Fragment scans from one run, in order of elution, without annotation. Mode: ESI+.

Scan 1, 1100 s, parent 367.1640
367.1650, 100; 121.0629, 26; 259.1041, 6; 260.1047, 2; 295.2194, 2;
365.1165, 2; 105.0662, 2; 122.0643, 2; 133.0586, 2; 134.0571, 2;
107.0482, 2; 348.2456, 2; 342.1576, 2; 350.1553, 2; 144.0708, 1;
114.1202, 1; 91.0526, 1; 95.0106, 1; 305.0356, 1; 339.1787, 1;
150.0937, 1; 273.1856, 1; 316.1934, 1; 291.9454, 1; 352.1169, 1;
145.0648, 1; 246.1083, 1; 331.2283, 1; 363.0629, 1; 288.0433, 1;
338.2155, 1; 108.0506, 1; 297.2430, 1; 106.0682, 1; 350.2408, 1;
94.0270, 1

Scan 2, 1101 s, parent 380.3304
380.3302, 100; 98.0934, 12; 364.3058, 1; 105.0660, 1; 378.3152, 1;
99.0953, 1; 365.2950, 1; 107.0823, 1

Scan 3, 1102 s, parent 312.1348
266.1281, 100; 312.1337, 45; 295.0573, 25; 267.1321, 22; 140.0514, 10;
167.0625, 5; 296.0646, 5; 268.1356, 4; 185.0720, 3; 168.0541, 2;
141.0507, 2; 268.2597, 2; 298.0468, 1; 107.0534, 1; 296.2888, 1;
280.0363, 1; 123.0833, 1

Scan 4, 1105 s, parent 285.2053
95.0811, 100; 107.0788, 67; 105.0753, 59; 91.0473, 49; 119.0805, 43;
109.0640, 39; 152.1272, 39; 175.1064, 37; 130.0620, 36; 267.0756, 34;
124.0830, 31; 267.2231, 30; 283.1061, 30; 103.0502, 26; 110.0975, 23;
133.0520, 23; 123.0755, 21; 132.0462, 20; 131.0769, 19; 92.8870, 12;
106.0757, 12; 107.9954, 12; 247.9629, 12; 53.9668, 10; 192.8700, 10;
97.0859, 8

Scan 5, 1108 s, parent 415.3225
415.3225, 100; 380.3113, 46; 413.2663, 39; 379.2961, 21; 107.0798, 16;
381.2937, 14; 109.0959, 14; 105.0652, 13; 98.9814, 12; 132.0995, 12;
334.2973, 9; 302.1196, 8; 361.2188, 7; 398.3150, 7; 91.0489, 6;
98.0901, 6; 397.2645, 5; 363.2698, 5; 342.2173, 4; 96.0832, 4;
293.2018, 4; 154.1005, 4; 362.2877, 4; 390.7369, 4; 378.2942, 4;
385.1040, 4; 293.0655, 4; 313.2062, 4; 321.1583, 4; 95.0799, 4;
157.0625, 4; 263.0892, 4; 399.1812, 4; 86.0896, 4; 92.0537, 4;
307.1938, 4

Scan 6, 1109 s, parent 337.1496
121.0617, 100; 96.0382, 26; 290.1569, 23; 105.0660, 19; 107.0795, 15;
285.1690, 13; 91.0554, 11; 335.2159, 11; 317.2144, 11; 128.0611, 10;
158.0915, 10; 303.2215, 9; 101.0664, 9; 283.2068, 9; 119.0869, 9;
132.0619, 9; 259.1043, 9; 311.0782, 9; 284.2223, 8; 111.0738, 8;
260.1032, 8; 318.1739, 7; 123.1010, 7; 103.0520, 7; 292.0746, 6;
182.0359, 6; 92.0542, 6; 97.0014, 6; 144.0520, 6; 113.0064, 6;
122.0684, 6; 187.0931, 6; 261.0248, 6; 335.0188, 6; 130.0608, 6;
263.2047, 6

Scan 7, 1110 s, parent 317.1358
269.1876, 100; 317.1335, 73; 95.0808, 37; 270.1861, 35; 109.0932, 14;
265.2166, 12; 291.1779, 12; 297.2155, 12; 297.2995, 12; 263.1993, 11;
315.2262, 11; 281.2250, 11; 137.1224, 11; 93.0639, 10; 271.2017, 9;
289.1011, 8; 283.2241, 8; 279.2223, 7; 277.1489, 7; 298.2937, 7;
273.0941, 6; 97.0695, 6; 143.1115, 6; 144.0768, 6; 125.0955, 6;
296.2820, 6; 278.7098, 6; 315.1065, 6; 96.0936, 5; 261.1247, 5;
286.0623, 5; 282.1528, 5; 299.1695, 5; 303.0760, 5; 168.0223, 5;
158.0956, 5

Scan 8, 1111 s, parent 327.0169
98.9810, 100; 299.0822, 10; 291.2018, 5; 293.2079, 5; 309.2294, 4;
119.0826, 3; 91.0467, 3; 107.0812, 3; 105.0402, 3; 311.1044, 3;
325.2352, 3; 128.0658, 2; 274.9579, 2; 275.1959, 2; 325.0675, 2;
265.2611, 2; 298.0714, 2; 325.2061, 2; 130.0513, 2; 310.0694, 2;
271.0792, 2; 283.0691, 2; 95.0841, 2; 139.0585, 2; 100.9801, 2;
109.0834, 2; 263.1630, 2; 297.2157, 2; 121.1011, 2; 137.1401, 2;
278.1931, 1; 266.0863, 1; 272.1830, 1; 282.0779, 1; 93.0663, 1;
108.0379, 1

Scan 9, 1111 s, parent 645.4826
645.4732, 100; 317.1316, 12; 643.3373, 11; 361.2238, 10; 118.0801, 10;
337.2307, 8; 629.1971, 7; 373.2670, 7; 335.1335, 6; 613.4102, 6;
98.9798, 6; 100.0709, 6; 318.1341, 5; 351.2218, 5; 319.2294, 5;
629.4716, 5; 338.2089, 5; 420.1241, 5; 416.1526, 5; 149.1025, 5;
502.1706, 4; 383.3210, 4; 630.3000, 4; 299.0732, 4; 154.0832, 4;
483.2471, 4; 397.1415, 4; 413.2563, 4; 129.0624, 4; 315.2184, 4;
612.3196, 4; 307.1848, 4; 130.0342, 3; 303.1661, 3; 365.1464, 3;
365.2680, 3

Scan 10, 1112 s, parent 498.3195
498.3212, 100; 110.0588, 92; 111.0615, 9; 112.0558, 2; 480.2992, 2;
462.3110, 1; 463.3282, 1; 353.1429, 1; 445.3281, 1; 105.0671, 1;
482.3241, 1

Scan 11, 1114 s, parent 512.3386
512.3368, 100; 124.0751, 37; 342.1299, 7; 439.3250, 6; 125.0743, 5;
510.2989, 4; 277.1515, 3; 457.3027, 3; 307.1108, 2; 459.3051, 2;
493.2343, 2; 496.2309, 2; 509.3333, 2; 325.2545, 2; 492.1610, 2;
122.0608, 2; 353.2224, 2; 417.3020, 2; 99.0608, 2; 133.0168, 2;
141.0681, 2; 394.1688, 2; 343.2591, 2; 290.1653, 1; 398.3315, 1;
405.2184, 1; 442.3066, 1; 127.0539, 1; 133.0827, 1; 294.1497, 1;
130.0591, 1; 108.0423, 1; 185.9506, 1; 301.0918, 1; 493.0711, 1;
344.1283, 1

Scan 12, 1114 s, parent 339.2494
321.2516, 100; 295.1519, 65; 337.2371, 64; 294.1548, 60; 303.2321, 59;
105.0686, 51; 123.0828, 37; 322.2469, 34; 110.0967, 33; 101.0576, 28;
119.1079, 26; 132.0336, 26; 319.2555, 26; 286.2325, 24; 121.1098, 24;
130.0623, 23; 308.1676, 23; 104.0669, 23; 126.0517, 23; 225.1046, 23;
312.1716, 23; 171.1135, 22; 293.2679, 22; 304.1565, 20; 97.0457, 19;
156.1416, 19; 285.1436, 19; 128.0578, 19; 133.1074, 19; 282.0443, 19;
297.1010, 19; 238.0769, 18; 263.1949, 18; 99.0682, 17; 260.0975, 17;
287.1886, 17

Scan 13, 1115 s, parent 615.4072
561.3714, 100; 579.3656, 58; 613.3536, 51; 580.4052, 41; 359.1435, 38;
131.0746, 33; 335.1425, 31; 562.3815, 31; 599.4127, 30; 326.1375, 30;
581.3635, 30; 371.2408, 29; 281.1280, 27; 372.2542, 27; 95.0549, 26;
325.1551, 26; 361.2527, 26; 571.1514, 25; 356.2659, 25; 366.1318, 25;
299.0725, 23; 300.1319, 23; 353.2390, 23; 129.0944, 23; 597.3593, 23;
347.0253, 21; 392.1891, 21; 393.1513, 21; 480.7664, 21; 560.3922, 21;
456.2053, 21; 294.1768, 20; 211.9272, 20; 267.1623, 20; 377.1126, 20;
587.1968, 20

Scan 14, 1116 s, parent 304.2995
304.2984, 100; 91.0501, 14; 92.0524, 2

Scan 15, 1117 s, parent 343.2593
98.9814, 100; 291.2212, 35; 119.0905, 15; 107.0821, 13; 307.2346, 12;
105.0709, 11; 341.1826, 10; 280.2036, 8; 274.2230, 8; 285.1359, 8;
325.2545, 7; 144.0775, 7; 117.0583, 6; 106.0870, 6; 273.2672, 6;
261.3179, 6; 283.2429, 5; 310.2564, 5; 120.0401, 5; 327.1123, 5;
249.1702, 5; 309.2366, 5; 311.9737, 5; 279.1532, 5; 328.2766, 5;
121.0908, 5; 151.1179, 5; 271.1922, 5; 308.2334, 5; 125.0867, 4;
131.1119, 4; 95.0701, 4; 289.2533, 4; 329.2565, 4; 130.0589, 4;
276.1136, 4

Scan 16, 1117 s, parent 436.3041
436.2996, 100; 385.2545, 21; 403.2600, 21; 418.2870, 21; 109.0967, 11;
307.2212, 11; 335.2298, 11; 368.2497, 11; 357.2398, 10; 419.1729, 10;
434.2773, 10; 367.2332, 8; 91.0451, 8; 271.1864, 7; 283.1557, 7;
417.3050, 7; 121.0971, 7; 100.0701, 7; 117.0619, 7; 267.1288, 7;
304.2401, 6; 317.1948, 6; 400.1993, 6; 277.2148, 6; 402.2336, 6;
417.1431, 6; 420.1049, 6; 298.1343, 5; 416.3181, 5; 113.0067, 5;
321.2002, 5; 382.2823, 5; 311.1561, 5; 305.2563, 5; 380.3127, 5;
397.1591, 5

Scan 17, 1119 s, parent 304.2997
304.2994, 100; 91.0500, 19; 92.0545, 2

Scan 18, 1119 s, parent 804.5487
414.2690, 100; 413.2634, 98; 415.2704, 38; 454.2887, 17; 455.2942, 14;
804.5526, 12; 416.3054, 4; 398.3310, 4; 456.2992, 4; 417.2762, 3;
391.2675, 3; 457.3011, 2; 413.6617, 1; 373.2664, 1; 132.1043, 1;
413.8428, 1; 414.0296, 1; 380.3193, 1; 413.0491, 1; 415.0526, 1;
398.1926, 1; 392.2654, 1; 425.2974, 1; 416.1695, 1

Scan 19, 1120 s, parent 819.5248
429.2454, 100; 430.2517, 70; 431.2505, 23; 432.2582, 10; 391.2825, 9;
413.2662, 7; 433.1371, 5; 371.3260, 4; 414.2718, 4; 439.1879, 3;
377.2151, 3; 398.3100, 3; 433.2844, 3; 401.1036, 3; 309.2627, 2;
424.2630, 2; 432.4297, 2; 431.0134, 2; 445.2824, 2; 572.1370, 2;
396.2992, 2; 387.1760, 2; 402.3181, 2; 355.2656, 2; 422.2924, 2;
373.2814, 2; 774.1078, 2; 580.7638, 2; 235.1383, 2; 394.3220, 2;
434.2327, 2; 412.3321, 2; 428.9192, 2; 401.2040, 2; 411.2278, 2;
518.9856, 2

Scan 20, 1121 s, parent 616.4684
599.4198, 100; 391.2744, 56; 373.2754, 56; 600.4291, 47; 117.0854, 44;
614.3244, 41; 291.2077, 41; 349.2644, 31; 109.0962, 30; 413.2561, 25;
415.2366, 24; 355.2605, 23; 563.3229, 23; 527.3522, 21; 581.4144, 21;
367.2581, 20; 107.0835, 19; 480.2374, 19; 335.1436, 19; 499.2039, 19;
356.2835, 19; 451.3540, 18; 309.2436, 18; 414.2685, 18; 469.1628, 18;
561.3608, 18; 374.2835, 17; 489.2499, 17; 463.0801, 17; 271.0921, 17;
446.3436, 17; 436.2999, 16; 272.2881, 16; 324.1824, 16; 366.1961, 16;
350.1042, 16

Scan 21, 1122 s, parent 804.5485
414.2674, 100; 413.2645, 93; 415.2697, 38; 455.2968, 14; 454.2903, 11;
804.5471, 9; 456.2994, 4; 416.2762, 4; 417.2578, 2; 398.3266, 2;
457.2970, 2; 432.2707, 2; 417.0581, 2; 416.0438, 2; 391.2766, 1;
380.3177, 1; 414.9272, 1; 431.2743, 1; 393.3056, 1; 382.3011, 1;
373.2861, 1

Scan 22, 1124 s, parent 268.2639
268.2667, 100; 160.1304, 12; 95.0760, 11; 105.0667, 10; 91.0530, 10;
99.0110, 10; 106.0765, 9; 120.0749, 9; 153.8128, 8; 145.0743, 8;
53.0623, 8; 266.2702, 1

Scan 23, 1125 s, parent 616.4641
616.4568, 100; 599.4365, 70; 291.2158, 40; 600.4287, 40; 117.0869, 31;
349.2522, 29; 373.2733, 22; 425.3102, 18; 350.2464, 14; 367.2623, 13;
599.6033, 12; 121.0722, 11; 116.0762, 10; 115.0706, 10; 371.3200, 10;
351.2479, 9; 565.3566, 9; 284.1175, 9; 368.2649, 9; 109.0614, 9;
465.3457, 9; 407.3115, 9; 408.2885, 8; 331.1706, 8; 347.0086, 8;
353.2215, 8; 483.3370, 8; 107.0776, 7; 428.3404, 7; 364.1954, 7;
95.0177, 7; 175.1296, 7; 488.1091, 7; 600.2244, 7; 466.3500, 7;
595.3914, 7

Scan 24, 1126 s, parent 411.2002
266.1288, 100; 374.2740, 95; 356.2651, 92; 294.1210, 44; 310.2585, 42;
357.2725, 34; 338.2538, 22; 375.2798, 16; 309.2537, 15; 409.2327, 14;
267.1316, 13; 393.2830, 11; 392.2853, 11; 355.2584, 9; 311.2678, 8;
395.3160, 8; 107.0968, 8; 167.0518, 7; 364.3058, 7; 350.3038, 7;
120.0934, 7; 339.2593, 6; 108.0875, 6; 297.1798, 6; 348.2174, 5;
128.1436, 5; 271.0652, 5; 312.2867, 5; 364.0987, 5; 119.0581, 5;
93.0639, 5; 192.2231, 5; 264.0524, 5; 329.2423, 5; 125.1009, 5;
321.2345, 5

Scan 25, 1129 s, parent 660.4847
660.4803, 100; 643.4705, 33; 349.2611, 29; 391.2877, 20; 393.2736, 17;
658.3519, 16; 493.2423, 15; 309.2662, 15; 307.1911, 13; 604.3447, 13;
117.0660, 13; 658.5254, 13; 270.0505, 13; 629.4595, 13; 338.1555, 11;
644.4622, 11; 398.3362, 11; 353.2557, 11; 333.1860, 11; 351.2375, 11;
641.3214, 11; 335.2166, 11; 291.2175, 10; 326.1942, 10; 392.0268, 10;
543.7416, 10; 591.4221, 10; 349.3900, 10; 113.0867, 10; 286.1081, 10;
453.4295, 10; 380.2769, 9; 622.4410, 9; 317.1189, 9; 340.2650, 9;
357.0908, 9

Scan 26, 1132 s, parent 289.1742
289.1771, 100; 273.1698, 25; 287.1963, 23; 130.0684, 17; 123.0847, 16;
95.0770, 15; 120.0362, 15; 106.0880, 15; 161.1380, 13; 165.0705, 12;
257.1395, 12; 273.0523, 12; 109.0937, 11; 284.1169, 10; 104.0439, 9;
131.0471, 8; 260.0630, 7; 154.0749, 5; 117.0592, 4; 118.9705, 4;
106.9325, 3; 261.1052, 3

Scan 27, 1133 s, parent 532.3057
532.3073, 100; 514.2996, 19; 126.0329, 15; 530.3267, 12; 517.2331, 11;
391.2762, 10; 480.3158, 10; 303.1942, 9; 290.1749, 8; 496.2909, 8;
479.2772, 8; 530.1647, 7; 105.0631, 7; 437.3438, 7; 327.1212, 7;
127.0381, 6; 273.1038, 6; 529.3712, 6; 367.2454, 6; 377.1323, 6;
128.0678, 6; 302.1045, 6; 392.2728, 6; 461.2711, 6; 499.3232, 6;
285.1771, 6; 341.0477, 6; 311.0922, 5; 144.0546, 5; 512.2997, 5;
403.1198, 5; 315.0531, 5; 342.0919, 5; 413.2581, 5; 119.0832, 5;
277.1516, 5

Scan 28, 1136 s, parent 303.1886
91.0499, 100; 303.1898, 37; 287.1905, 34; 92.0503, 29; 105.0674, 28;
301.1577, 27; 289.1855, 24; 263.0713, 22; 267.1739, 22; 256.1754, 21;
115.0524, 21; 284.1990, 21; 95.0088, 20; 109.0947, 20; 97.0194, 17;
287.0482, 16; 288.1816, 16; 66.9626, 15; 133.0569, 15; 253.0566, 15;
285.2188, 14; 272.1159, 13; 256.8248, 12; 95.0758, 11; 90.9803, 6;
287.7742, 6

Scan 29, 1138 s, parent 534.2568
532.2745, 100; 131.0787, 91; 109.0941, 79; 111.0517, 75; 345.1617, 63;
355.2597, 60; 383.3103, 50; 531.2751, 48; 95.0440, 44; 319.2241, 44;
431.1740, 44; 381.2722, 42; 517.1578, 42; 289.1881, 42; 316.0825, 41;
328.1458, 41; 447.2870, 41; 373.2700, 40; 497.2960, 40; 399.3290, 38;
499.3090, 38; 314.1596, 36; 274.1490, 35; 364.3063, 34; 424.1572, 34;
107.0777, 34; 160.1058, 34; 376.1429, 34; 379.1841, 34; 303.2149, 33;
344.1592, 33; 282.1658, 32; 323.2320, 32; 517.2956, 32; 94.0544, 32;
359.2560, 32

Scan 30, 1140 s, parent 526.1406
526.1343, 100; 287.0803, 18; 523.2881, 7; 386.1201, 7; 335.1292, 5;
387.1423, 5; 368.1380, 5; 129.0646, 5; 402.1224, 4; 263.0927, 4;
365.1339, 4; 371.2594, 4; 96.0446, 4; 375.1395, 4; 117.0865, 4;
372.2680, 4; 307.1180, 4; 107.0897, 4; 374.1420, 4; 403.1237, 4;
332.1009, 3; 493.3071, 3; 467.2732, 3; 355.2575, 3; 264.1218, 3;
330.2093, 3; 365.8002, 3; 158.1218, 3; 286.0768, 3; 366.1538, 3;
413.2851, 3; 470.2868, 3; 128.0769, 3; 360.1062, 3; 322.0552, 3;
492.2536, 3

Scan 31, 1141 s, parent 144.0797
113.0315, 100; 112.0206, 38; 126.0376, 31; 95.9972, 29; 99.0303, 23;
114.0742, 9

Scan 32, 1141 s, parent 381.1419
381.1387, 100; 105.0662, 29; 379.2628, 27; 268.1028, 19; 365.2583, 18;
99.0950, 14; 107.0613, 13; 327.2377, 13; 363.1691, 12; 136.0838, 12;
98.0860, 11; 117.0539, 11; 187.0998, 11; 362.0253, 11; 379.0916, 11;
111.0689, 10; 333.2108, 10; 200.1106, 10; 278.0701, 10; 289.0894, 10;
349.1801, 10; 364.1885, 10; 329.2346, 9; 93.0730, 9; 121.0994, 9;
127.1328, 9; 269.1378, 9; 317.2462, 9; 240.2206, 9; 334.2487, 9;
120.0829, 9; 110.0575, 8; 109.0802, 8; 169.1035, 8; 95.0472, 8;
135.1270, 8

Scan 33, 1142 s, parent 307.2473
293.0490, 100; 265.0589, 22; 305.2765, 21; 305.1853, 20; 264.0609, 18;
289.1900, 16; 117.0717, 15; 291.0966, 14; 113.1021, 14; 131.0459, 14;
121.0918, 13; 291.2034, 13; 271.1725, 12; 277.0655, 12; 260.1685, 11;
144.0994, 11; 120.0900, 11; 261.0845, 11; 273.1576, 11; 276.1524, 11;
106.0697, 10; 149.0169, 10; 275.7317, 10; 133.0515, 9; 294.0483, 9;
135.0770, 8; 287.0807, 8; 210.0631, 7; 290.2059, 7; 292.0620, 7;
143.0743, 6; 98.0053, 6; 115.0514, 6

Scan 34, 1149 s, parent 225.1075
115.0528, 100; 116.0545, 11; 140.0469, 11; 225.1065, 10; 207.1001, 5;
168.0695, 4; 142.0580, 3; 206.0838, 3; 93.0687, 3; 169.0958, 3;
141.0605, 3; 205.0815, 2; 126.0549, 2; 143.0706, 2; 117.0509, 2;
164.1078, 2; 100.1125, 2; 167.0675, 2; 130.9984, 2; 170.0791, 2;
114.0289, 2; 110.0345, 2; 107.0860, 1; 152.0587, 1; 136.0785, 1;
183.0520, 1; 96.0809, 1; 101.0981, 1; 133.0958, 1; 149.0975, 1;
177.1640, 1; 223.1643, 1; 191.2151, 1; 92.0501, 1

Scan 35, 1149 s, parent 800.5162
412.2520, 100; 411.2508, 82; 413.2562, 26; 414.2586, 6; 800.5129, 6;
438.3153, 4; 416.3358, 3; 398.3271, 3; 415.2313, 2; 389.2677, 2;
445.2552, 1; 454.3005, 1; 388.2102, 1

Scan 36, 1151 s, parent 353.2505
353.2455, 100; 105.0664, 53; 335.2480, 49; 336.2343, 34; 310.0915, 29;
255.0874, 29; 129.0656, 25; 115.0723, 25; 297.1921, 23; 272.1650, 22;
301.2451, 21; 265.1857, 20; 338.0886, 20; 311.1908, 19; 141.0668, 18;
283.2309, 18; 91.0485, 18; 95.0786, 18; 131.0836, 18; 121.0985, 17;
328.1039, 17; 274.0690, 16; 337.2724, 16; 281.0701, 16; 97.0136, 15;
169.1034, 14; 270.2054, 14; 284.3119, 13; 351.3654, 13; 260.1997, 13;
289.2377, 13; 302.2320, 13; 281.2144, 13; 300.2484, 13; 133.1307, 12;
327.1495, 12

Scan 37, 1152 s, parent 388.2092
325.2530, 100; 371.2571, 89; 353.2486, 67; 164.0909, 29; 326.2517, 23;
372.2600, 22; 335.2387, 19; 105.0665, 17; 354.2509, 15; 128.0462, 12;
107.0829, 12; 336.2444, 8; 307.2411, 8; 121.0975, 8; 119.0877, 7;
121.0515, 6; 355.2652, 5; 145.0956, 5; 147.1140, 5; 369.2406, 5;
133.0986, 4; 295.2100, 4; 259.1651, 4; 91.0492, 3; 373.2536, 3;
120.0501, 3; 109.0941, 3; 317.2322, 3; 283.2048, 3; 297.1739, 3;
308.2437, 3; 94.0405, 3; 130.0615, 3; 269.2448, 3; 265.1991, 3;
159.1089, 3

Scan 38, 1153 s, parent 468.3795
468.3809, 100; 380.3309, 30; 105.0678, 15; 98.0931, 11; 381.3311, 11;
466.3355, 4; 269.1495, 3; 121.0599, 2; 371.2689, 2; 91.0461, 2;
107.0961, 2; 325.1264, 2; 119.0777, 2; 99.0978, 2; 130.0696, 2;
405.2459, 2; 284.1185, 1; 465.3359, 1; 452.3255, 1; 109.1133, 1;
383.1020, 1; 395.2864, 1; 408.2157, 1; 448.3642, 1; 431.3142, 1;
319.1276, 1; 365.2167, 1; 415.3174, 1; 436.2744, 1; 110.0660, 1;
144.0446, 1; 315.1697, 1; 326.1367, 1; 325.2368, 1; 451.3308, 1;
413.3142, 1

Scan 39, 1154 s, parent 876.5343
105.0718, 100; 395.2631, 87; 463.3051, 84; 490.2269, 81; 488.2690, 74;
438.3407, 70; 106.0705, 65; 406.2844, 63; 422.2606, 60; 374.9142, 47;
503.0426, 47; 351.0816, 46; 375.1667, 46; 491.1294, 46; 528.2596, 46;
332.2108, 44; 317.1157, 43; 351.2383, 43; 386.0865, 43; 530.1369, 43;
437.1148, 42; 445.2144, 42; 300.2530, 41; 588.3055, 41; 232.9116, 40;
594.3655, 40; 377.1407, 39; 446.2390, 39; 485.1414, 39; 533.1967, 39;
441.3116, 38; 274.2169, 38; 107.0853, 37; 471.3231, 37; 560.8456, 37;
726.2098, 37

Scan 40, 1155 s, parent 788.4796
788.4780, 100; 105.0676, 38; 772.4561, 19; 771.4559, 18; 403.2266, 7;
411.2581, 6; 329.2401, 6; 401.2865, 6; 773.4497, 5; 438.3083, 5;
313.1824, 4; 373.1118, 4; 437.3475, 4; 413.2448, 4; 101.0592, 4;
436.3641, 4; 357.0716, 4; 383.2035, 4; 449.3037, 4; 311.1516, 4;
351.1186, 3; 339.1021, 3; 297.1024, 3; 356.0932, 3; 398.1750, 3;
89.0567, 3; 549.2166, 3; 395.0872, 3; 467.1672, 3; 773.2406, 3;
316.1491, 3; 375.0749, 3; 480.1824, 3; 387.1897, 3; 106.0700, 3;
337.0480, 3

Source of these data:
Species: Bacteria (unidentified marine isolate)
Instrument: micrOTOF-Q II
Preparation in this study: Cultures in A1 liquid medium extracted with ethyl acetate; reverse phase C18 LC-MS on micrOTOF-Q II, electrospray positive mode.
Study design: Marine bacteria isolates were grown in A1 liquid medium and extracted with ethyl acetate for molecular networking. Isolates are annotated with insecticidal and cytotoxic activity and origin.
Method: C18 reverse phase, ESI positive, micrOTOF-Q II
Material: bacterial culture extract
Medium: A1 liquid medium
Extract: ethyl acetate
Insecticidal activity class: C
Title: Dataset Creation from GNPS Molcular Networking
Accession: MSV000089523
